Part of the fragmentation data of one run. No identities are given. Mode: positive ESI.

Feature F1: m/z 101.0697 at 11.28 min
{"mz_values": [98.006, 99.002, 101.070], "intensity_values": [118, 97, 1000]}

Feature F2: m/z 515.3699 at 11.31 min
{"mz_values": [191.104, 230.196, 233.117, 234.120, 247.106, 303.785, 341.242, 361.308, 375.214, 389.342, 395.330, 405.312, 413.351, 438.134, 471.341, 472.564, 477.790, 480.274, 480.330, 499.366, 513.357, 515.368], "intensity_values": [137, 54, 64, 61, 56, 59, 57, 54, 57, 57, 64, 62, 69, 86, 56, 62, 56, 74, 52, 64, 759, 1000]}

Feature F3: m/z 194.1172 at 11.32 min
{"mz_values": [135.041, 136.046, 151.094, 172.971, 177.141, 178.998, 194.118], "intensity_values": [92, 56, 47, 56, 65, 53, 1000]}

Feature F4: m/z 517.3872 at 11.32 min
{"mz_values": [118.084, 158.086, 159.046, 191.104, 205.088, 210.893, 231.212, 239.186, 324.289, 335.770, 389.348, 413.956, 453.205, 469.288, 499.382, 501.393, 512.616, 514.347, 515.377, 517.382], "intensity_values": [71, 43, 47, 41, 44, 63, 44, 47, 53, 57, 68, 49, 47, 56, 85, 47, 41, 109, 1000, 732]}

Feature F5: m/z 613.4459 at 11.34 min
{"mz_values": [133.088, 155.088, 183.026, 206.082, 251.132, 287.013, 297.248, 303.163, 335.218, 355.074, 371.100, 390.253, 407.353, 493.365, 528.489, 530.478, 556.385, 577.511, 610.438, 611.318, 611.433, 613.442], "intensity_values": [82, 93, 85, 90, 82, 104, 88, 101, 203, 173, 233, 85, 99, 90, 82, 85, 90, 88, 173, 104, 389, 1000]}

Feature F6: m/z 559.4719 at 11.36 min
{"mz_values": [81.068, 149.133, 156.997, 165.088, 199.113, 203.183, 206.098, 247.204, 287.245, 292.948, 305.253, 307.208, 308.197, 348.258, 360.026, 495.282, 523.460, 556.365, 556.421, 557.383, 557.460, 559.478], "intensity_values": [52, 72, 56, 59, 61, 56, 68, 57, 68, 86, 66, 54, 66, 86, 54, 56, 81, 83, 65, 1000, 309, 853]}

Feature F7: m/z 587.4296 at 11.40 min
{"mz_values": [96.102, 188.158, 199.154, 239.139, 242.968, 243.230, 277.218, 279.229, 299.140, 301.147, 307.267, 336.233, 374.277, 421.338, 445.416, 469.372, 554.383, 554.427, 584.461, 585.416, 585.497, 587.430], "intensity_values": [74, 67, 89, 83, 72, 72, 156, 156, 117, 163, 98, 87, 83, 89, 78, 74, 80, 70, 102, 1000, 191, 894]}

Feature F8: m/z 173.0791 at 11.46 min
{"mz_values": [83.092, 109.100, 110.098, 131.078, 133.921, 155.976, 158.982, 173.076], "intensity_values": [56, 86, 91, 86, 121, 126, 167, 1000]}

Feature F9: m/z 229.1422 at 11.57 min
{"mz_values": [134.986, 150.062, 160.913, 162.051, 181.982, 186.948, 186.980, 187.775, 229.142], "intensity_values": [52, 129, 82, 159, 125, 73, 82, 52, 1000]}

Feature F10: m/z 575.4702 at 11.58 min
{"mz_values": [137.133, 147.118, 279.233, 389.341, 401.339, 404.361, 425.340, 461.367, 462.366, 475.369, 539.456, 541.461, 543.477, 555.456, 557.459, 558.457, 559.465, 561.481, 572.435, 573.377, 573.448, 575.472], "intensity_values": [115, 192, 235, 701, 143, 189, 164, 212, 212, 141, 194, 118, 125, 151, 1000, 189, 570, 156, 412, 215, 514, 673]}

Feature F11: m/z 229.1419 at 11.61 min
{"mz_values": [115.072, 121.972, 154.143, 156.982, 165.964, 186.945, 189.110, 211.112, 229.142], "intensity_values": [149, 79, 61, 105, 140, 88, 53, 70, 1000]}

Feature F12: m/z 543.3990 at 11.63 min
{"mz_values": [85.028, 111.040, 138.059, 176.988, 177.123, 233.051, 248.159, 272.180, 358.217, 371.106, 389.695, 398.227, 401.250, 454.794, 505.301, 525.357, 529.424, 540.375, 540.946, 541.286, 541.382, 543.400], "intensity_values": [46, 45, 32, 41, 35, 41, 37, 70, 41, 32, 32, 35, 35, 35, 39, 37, 51, 42, 46, 61, 317, 1000]}

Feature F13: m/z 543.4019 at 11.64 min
{"mz_values": [132.088, 177.091, 180.061, 191.107, 206.093, 283.265, 290.186, 300.283, 329.153, 347.296, 420.915, 439.976, 459.246, 459.767, 473.317, 498.031, 523.433, 530.416, 540.363, 540.407, 541.387, 543.404], "intensity_values": [45, 41, 42, 86, 39, 43, 51, 39, 41, 41, 42, 52, 41, 42, 46, 39, 51, 39, 71, 101, 571, 1000]}

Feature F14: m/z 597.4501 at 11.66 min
{"mz_values": [101.069, 131.088, 181.114, 181.163, 204.091, 211.135, 237.170, 277.216, 305.242, 432.352, 457.369, 487.439, 563.386, 579.443, 581.452, 583.476, 595.126, 595.214, 595.344, 595.429, 595.464, 597.454], "intensity_values": [103, 69, 69, 81, 113, 74, 103, 76, 71, 69, 81, 81, 81, 91, 91, 91, 81, 101, 74, 120, 101, 1000]}

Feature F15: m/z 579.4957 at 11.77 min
{"mz_values": [121.099, 173.123, 175.119, 205.162, 220.209, 235.201, 251.205, 263.203, 279.233, 280.235, 281.236, 319.256, 407.353, 461.397, 463.394, 525.498, 543.466, 559.482, 560.478, 561.490, 576.402, 577.476], "intensity_values": [279, 180, 249, 159, 206, 223, 223, 197, 476, 223, 253, 215, 210, 240, 335, 163, 227, 558, 583, 1000, 163, 683]}

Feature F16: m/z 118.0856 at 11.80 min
{"mz_values": [104.943, 118.084], "intensity_values": [72, 1000]}

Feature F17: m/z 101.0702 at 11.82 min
{"mz_values": [98.006, 98.904, 101.069], "intensity_values": [121, 49, 1000]}

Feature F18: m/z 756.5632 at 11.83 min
{"mz_values": [86.093, 111.118, 140.069, 184.075, 246.846, 305.250, 341.312, 345.242, 360.261, 385.190, 502.338, 503.294, 503.325, 576.495, 621.447, 625.482, 729.273, 753.446, 753.520, 753.600, 755.043, 756.563], "intensity_values": [19, 19, 20, 112, 15, 17, 16, 15, 15, 16, 21, 17, 19, 18, 29, 23, 20, 21, 26, 28, 39, 1000]}

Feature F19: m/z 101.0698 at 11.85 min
{"mz_values": [89.001, 101.070], "intensity_values": [100, 1000]}

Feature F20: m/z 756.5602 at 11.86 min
{"mz_values": [157.089, 184.073, 273.186, 282.201, 331.222, 337.231, 345.265, 446.236, 447.304, 502.334, 505.341, 623.465, 625.483, 640.338, 662.134, 679.453, 748.031, 753.527, 754.551, 754.592, 755.044, 756.560], "intensity_values": [19, 79, 19, 19, 23, 17, 24, 27, 21, 18, 25, 27, 17, 20, 18, 25, 28, 36, 47, 21, 59, 1000]}

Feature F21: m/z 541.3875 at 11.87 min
{"mz_values": [86.095, 103.047, 131.865, 169.045, 190.115, 191.103, 205.082, 206.092, 219.107, 223.087, 291.232, 321.669, 325.165, 398.270, 403.375, 416.188, 447.366, 505.426, 538.267, 538.450, 539.403, 541.387], "intensity_values": [83, 83, 103, 90, 96, 154, 93, 119, 109, 109, 93, 122, 106, 128, 103, 112, 106, 103, 93, 99, 244, 1000]}

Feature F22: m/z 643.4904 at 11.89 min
{"mz_values": [131.086, 168.043, 173.118, 177.087, 262.151, 320.183, 329.242, 333.275, 346.267, 395.871, 432.209, 445.367, 490.482, 564.218, 586.928, 589.525, 607.457, 629.518, 634.079, 640.472, 641.473, 643.491], "intensity_values": [36, 36, 37, 39, 41, 37, 36, 41, 36, 48, 36, 40, 40, 47, 36, 40, 36, 36, 48, 128, 771, 1000]}

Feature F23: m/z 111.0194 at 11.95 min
{"mz_values": [78.994, 88.003, 88.997, 90.004, 97.008, 98.006, 100.011, 106.013, 106.932, 107.008, 109.019], "intensity_values": [86, 894, 80, 100, 1000, 83, 487, 481, 115, 112, 313]}

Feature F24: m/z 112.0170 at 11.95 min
{"mz_values": [88.002, 89.000, 97.009, 98.008, 99.912, 100.011, 101.008, 103.130, 106.013, 109.015, 110.013], "intensity_values": [519, 161, 1000, 415, 69, 231, 69, 58, 596, 96, 281]}

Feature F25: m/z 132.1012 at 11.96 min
{"mz_values": [86.094, 87.106, 132.102], "intensity_values": [836, 43, 1000]}

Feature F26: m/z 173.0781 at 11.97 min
{"mz_values": [99.989, 126.087, 130.059, 148.943, 151.940, 173.081], "intensity_values": [48, 52, 119, 174, 89, 1000]}

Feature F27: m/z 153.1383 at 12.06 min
{"mz_values": [81.036, 105.040, 111.059, 135.923, 153.140], "intensity_values": [97, 83, 56, 80, 1000]}

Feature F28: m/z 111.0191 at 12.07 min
{"mz_values": [78.998, 88.002, 88.986, 89.000, 97.009, 98.009, 100.011, 101.948, 106.012, 107.008, 109.017], "intensity_values": [276, 185, 110, 185, 1000, 114, 104, 49, 399, 101, 276]}

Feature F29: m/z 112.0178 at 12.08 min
{"mz_values": [88.003, 88.999, 97.007, 98.006, 101.007, 102.959, 106.013, 107.013, 109.017, 110.017], "intensity_values": [1000, 99, 604, 509, 160, 141, 141, 410, 585, 61]}

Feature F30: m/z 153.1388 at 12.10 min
{"mz_values": [152.119, 153.110, 153.138], "intensity_values": [147, 115, 1000]}

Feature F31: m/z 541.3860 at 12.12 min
{"mz_values": [123.113, 145.099, 162.097, 163.077, 168.091, 199.137, 256.195, 262.150, 274.209, 291.226, 400.290, 423.358, 503.384, 506.113, 525.478, 527.468, 537.972, 538.495, 538.809, 538.954, 539.407, 541.389], "intensity_values": [47, 43, 41, 46, 48, 40, 56, 123, 57, 46, 63, 47, 46, 53, 43, 44, 46, 75, 40, 44, 50, 1000]}

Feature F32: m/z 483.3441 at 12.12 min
{"mz_values": [77.003, 153.001, 192.050, 204.182, 243.065, 245.114, 283.156, 296.870, 305.250, 314.277, 324.702, 329.307, 337.097, 360.817, 389.377, 421.795, 437.335, 460.756, 463.404, 478.033, 478.760, 483.345], "intensity_values": [47, 33, 46, 41, 34, 37, 33, 43, 40, 40, 59, 33, 57, 41, 43, 37, 103, 39, 66, 37, 37, 1000]}

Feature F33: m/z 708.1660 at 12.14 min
{"mz_values": [167.056, 219.223, 225.048, 266.995, 298.098, 301.055, 302.058, 355.069, 357.065, 371.096, 373.099, 447.107, 609.491, 699.991, 704.537, 705.443, 705.487, 705.511, 705.560, 706.492, 706.571, 708.167], "intensity_values": [70, 63, 103, 64, 60, 100, 95, 97, 129, 73, 184, 84, 70, 66, 77, 70, 66, 60, 70, 95, 95, 1000]}

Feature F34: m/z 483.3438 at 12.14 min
{"mz_values": [77.040, 125.131, 136.114, 148.988, 175.958, 235.062, 251.114, 264.277, 279.179, 290.321, 377.189, 394.757, 414.761, 437.358, 441.306, 463.129, 468.317, 469.331, 481.248, 481.305, 481.344, 483.346], "intensity_values": [65, 69, 71, 71, 60, 93, 63, 54, 80, 91, 50, 63, 50, 58, 106, 67, 78, 54, 102, 84, 102, 1000]}

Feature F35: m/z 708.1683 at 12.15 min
{"mz_values": [225.042, 285.010, 287.011, 299.062, 301.059, 313.278, 355.076, 356.077, 357.073, 358.065, 371.104, 372.101, 373.110, 374.102, 375.095, 431.089, 447.120, 648.115, 705.476, 705.563, 706.527, 708.170], "intensity_values": [109, 88, 54, 187, 122, 60, 81, 66, 119, 71, 142, 76, 90, 63, 54, 63, 112, 58, 92, 103, 55, 1000]}

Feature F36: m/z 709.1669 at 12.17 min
{"mz_values": [177.163, 225.066, 228.040, 285.001, 356.068, 357.060, 373.108, 374.101, 376.106, 407.278, 593.245, 672.473, 705.533, 706.553, 706.781, 707.168, 707.500, 709.166], "intensity_values": [41, 61, 46, 44, 48, 47, 82, 75, 54, 43, 42, 48, 47, 106, 46, 1000, 89, 531]}

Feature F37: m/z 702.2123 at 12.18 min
{"mz_values": [184.076, 223.064, 225.044, 281.054, 285.009, 297.086, 298.088, 299.066, 355.070, 356.072, 357.067, 359.028, 360.027, 371.099, 372.102, 373.098, 429.090, 445.126, 446.124, 448.113, 699.515, 700.517], "intensity_values": [165, 784, 303, 155, 207, 399, 144, 605, 904, 147, 317, 258, 159, 1000, 466, 350, 339, 536, 260, 159, 206, 266]}

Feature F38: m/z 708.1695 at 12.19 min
{"mz_values": [87.041, 223.066, 224.071, 225.061, 268.999, 285.015, 297.085, 298.088, 302.067, 331.260, 355.075, 357.072, 359.037, 361.025, 372.095, 373.103, 445.120, 705.517, 705.577, 706.505, 706.546, 708.173], "intensity_values": [126, 288, 161, 220, 101, 138, 147, 122, 124, 112, 131, 171, 98, 105, 152, 171, 122, 231, 115, 110, 196, 1000]}

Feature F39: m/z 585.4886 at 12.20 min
{"mz_values": [95.085, 119.085, 121.098, 123.084, 123.117, 153.053, 219.211, 251.209, 277.217, 279.233, 288.276, 405.366, 409.324, 415.376, 567.477, 582.363, 582.420, 582.531, 583.425, 583.462, 583.519, 585.490], "intensity_values": [174, 77, 192, 75, 77, 73, 86, 77, 112, 110, 84, 99, 81, 88, 130, 81, 106, 77, 123, 130, 117, 1000]}

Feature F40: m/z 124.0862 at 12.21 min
{"mz_values": [84.044, 115.967, 121.966, 124.086], "intensity_values": [16, 10, 14, 1000]}

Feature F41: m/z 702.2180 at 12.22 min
{"mz_values": [146.051, 167.061, 184.075, 223.064, 225.042, 281.053, 282.994, 285.012, 299.062, 300.073, 341.001, 355.065, 359.028, 371.115, 374.116, 399.983, 425.370, 429.087, 430.103, 445.125, 699.512, 700.526], "intensity_values": [143, 165, 173, 404, 349, 210, 151, 169, 195, 165, 147, 342, 158, 342, 169, 213, 147, 162, 224, 382, 1000, 632]}

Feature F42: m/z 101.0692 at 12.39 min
{"mz_values": [79.996, 101.069], "intensity_values": [54, 1000]}

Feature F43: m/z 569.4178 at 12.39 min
{"mz_values": [95.079, 179.178, 181.119, 186.142, 190.074, 190.136, 191.105, 201.138, 247.131, 262.150, 290.184, 291.193, 319.216, 321.276, 385.985, 477.827, 507.256, 527.181, 527.312, 554.508, 567.401, 569.419], "intensity_values": [48, 82, 48, 50, 59, 51, 127, 51, 48, 147, 62, 59, 46, 48, 54, 53, 48, 45, 59, 54, 160, 1000]}

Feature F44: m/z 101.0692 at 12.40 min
{"mz_values": [100.070, 100.507, 101.069], "intensity_values": [105, 89, 1000]}

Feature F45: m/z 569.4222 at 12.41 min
{"mz_values": [81.066, 146.102, 163.112, 164.915, 169.091, 175.147, 190.961, 191.098, 203.143, 205.119, 247.106, 250.181, 262.152, 277.232, 290.188, 312.231, 531.433, 555.524, 567.396, 567.470, 567.914, 569.416], "intensity_values": [31, 32, 29, 36, 34, 35, 31, 46, 33, 28, 52, 39, 73, 33, 33, 29, 58, 54, 121, 35, 31, 1000]}

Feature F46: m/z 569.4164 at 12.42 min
{"mz_values": [85.097, 95.087, 157.076, 164.916, 190.131, 191.103, 192.103, 199.919, 219.131, 235.168, 256.049, 262.155, 263.155, 266.283, 316.194, 319.174, 346.283, 412.501, 440.188, 478.925, 567.395, 569.418], "intensity_values": [37, 73, 34, 77, 34, 65, 74, 33, 33, 73, 32, 81, 34, 32, 58, 36, 39, 42, 43, 37, 64, 1000]}

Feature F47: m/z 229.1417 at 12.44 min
{"mz_values": [80.947, 90.975, 145.958, 148.086, 184.893, 186.983, 189.112, 190.094, 207.989, 211.128, 229.141], "intensity_values": [89, 74, 65, 89, 53, 100, 71, 65, 53, 86, 1000]}

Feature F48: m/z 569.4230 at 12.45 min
{"mz_values": [133.086, 164.913, 184.975, 191.105, 192.113, 234.124, 238.160, 262.165, 274.189, 290.187, 293.325, 337.314, 431.282, 484.196, 484.496, 531.450, 565.890, 566.462, 567.402, 567.442, 567.874, 569.419], "intensity_values": [33, 40, 23, 23, 23, 38, 23, 28, 23, 72, 27, 23, 28, 31, 24, 43, 31, 27, 49, 38, 27, 1000]}

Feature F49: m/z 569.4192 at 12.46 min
{"mz_values": [147.113, 155.072, 164.922, 165.064, 190.128, 191.101, 202.896, 219.096, 232.135, 263.168, 274.981, 275.132, 283.204, 290.182, 313.237, 336.657, 423.016, 459.379, 555.457, 567.416, 567.485, 569.420], "intensity_values": [34, 27, 54, 27, 30, 107, 26, 32, 26, 34, 28, 32, 30, 131, 29, 32, 39, 29, 27, 67, 33, 1000]}

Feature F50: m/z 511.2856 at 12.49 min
{"mz_values": [121.103, 123.119, 142.025, 142.939, 153.051, 160.943, 179.012, 185.080, 236.092, 245.864, 256.260, 265.178, 318.796, 319.266, 329.248, 343.130, 346.136, 354.320, 376.254, 439.197, 443.861, 508.446], "intensity_values": [100, 111, 104, 1000, 114, 107, 90, 90, 90, 83, 83, 114, 145, 83, 76, 145, 76, 107, 80, 80, 100, 80]}

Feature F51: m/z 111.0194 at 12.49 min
{"mz_values": [78.998, 83.066, 88.000, 89.000, 93.002, 94.863, 97.007, 98.006, 100.012, 105.925, 106.010, 108.996, 109.016, 111.020], "intensity_values": [227, 77, 215, 107, 73, 146, 1000, 331, 253, 82, 52, 103, 258, 116]}

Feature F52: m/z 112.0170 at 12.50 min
{"mz_values": [88.003, 89.000, 97.009, 98.008, 99.008, 100.010, 101.006, 106.013, 107.010, 108.896, 109.021, 110.018, 112.017], "intensity_values": [494, 607, 1000, 386, 158, 690, 190, 335, 374, 82, 114, 342, 234]}

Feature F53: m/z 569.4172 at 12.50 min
{"mz_values": [137.060, 153.126, 169.198, 177.085, 190.130, 191.107, 192.110, 198.918, 206.201, 219.103, 223.164, 235.130, 244.114, 290.189, 292.269, 303.243, 549.878, 560.353, 566.259, 567.402, 567.450, 569.418], "intensity_values": [21, 20, 21, 20, 17, 19, 17, 19, 19, 26, 17, 20, 18, 31, 17, 19, 17, 21, 18, 28, 20, 1000]}

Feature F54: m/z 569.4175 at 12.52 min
{"mz_values": [81.067, 130.051, 138.071, 164.922, 169.077, 191.104, 192.112, 279.242, 280.296, 282.283, 289.211, 290.187, 316.272, 411.400, 434.954, 438.080, 457.523, 495.824, 531.451, 567.241, 567.410, 569.418], "intensity_values": [20, 19, 23, 49, 17, 43, 26, 24, 22, 35, 22, 48, 22, 20, 18, 30, 20, 18, 34, 22, 28, 1000]}

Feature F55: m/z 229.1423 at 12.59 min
{"mz_values": [86.093, 119.042, 124.085, 159.092, 184.890, 229.141], "intensity_values": [86, 45, 136, 107, 74, 1000]}

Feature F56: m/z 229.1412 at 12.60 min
{"mz_values": [119.973, 127.125, 135.088, 142.990, 145.950, 149.128, 150.067, 166.986, 184.887, 186.976, 189.118, 189.982, 211.086, 229.142], "intensity_values": [72, 54, 65, 54, 43, 31, 56, 36, 74, 166, 54, 43, 58, 1000]}

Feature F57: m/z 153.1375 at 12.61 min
{"mz_values": [111.087, 136.088, 153.137], "intensity_values": [84, 46, 1000]}

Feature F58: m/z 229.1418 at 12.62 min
{"mz_values": [119.972, 129.968, 132.036, 163.954, 163.980, 182.117, 186.985, 189.113, 204.967, 211.129, 212.105, 212.125, 229.142], "intensity_values": [38, 38, 35, 30, 46, 25, 31, 35, 50, 51, 27, 53, 1000]}

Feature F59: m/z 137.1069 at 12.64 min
{"mz_values": [96.080, 97.075, 105.020, 117.959, 119.956, 121.072, 122.096, 135.162, 137.105], "intensity_values": [86, 122, 144, 68, 47, 50, 61, 68, 1000]}

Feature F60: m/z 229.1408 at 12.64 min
{"mz_values": [86.093, 95.085, 112.095, 122.998, 142.979, 145.956, 155.869, 155.981, 162.954, 162.994, 176.105, 186.981, 188.146, 189.108, 189.134, 190.095, 211.120, 226.120, 229.142], "intensity_values": [77, 69, 100, 46, 46, 46, 86, 46, 89, 69, 83, 63, 80, 37, 52, 49, 60, 54, 1000]}

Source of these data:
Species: Mus musculus
Instrument: maXis
Preparation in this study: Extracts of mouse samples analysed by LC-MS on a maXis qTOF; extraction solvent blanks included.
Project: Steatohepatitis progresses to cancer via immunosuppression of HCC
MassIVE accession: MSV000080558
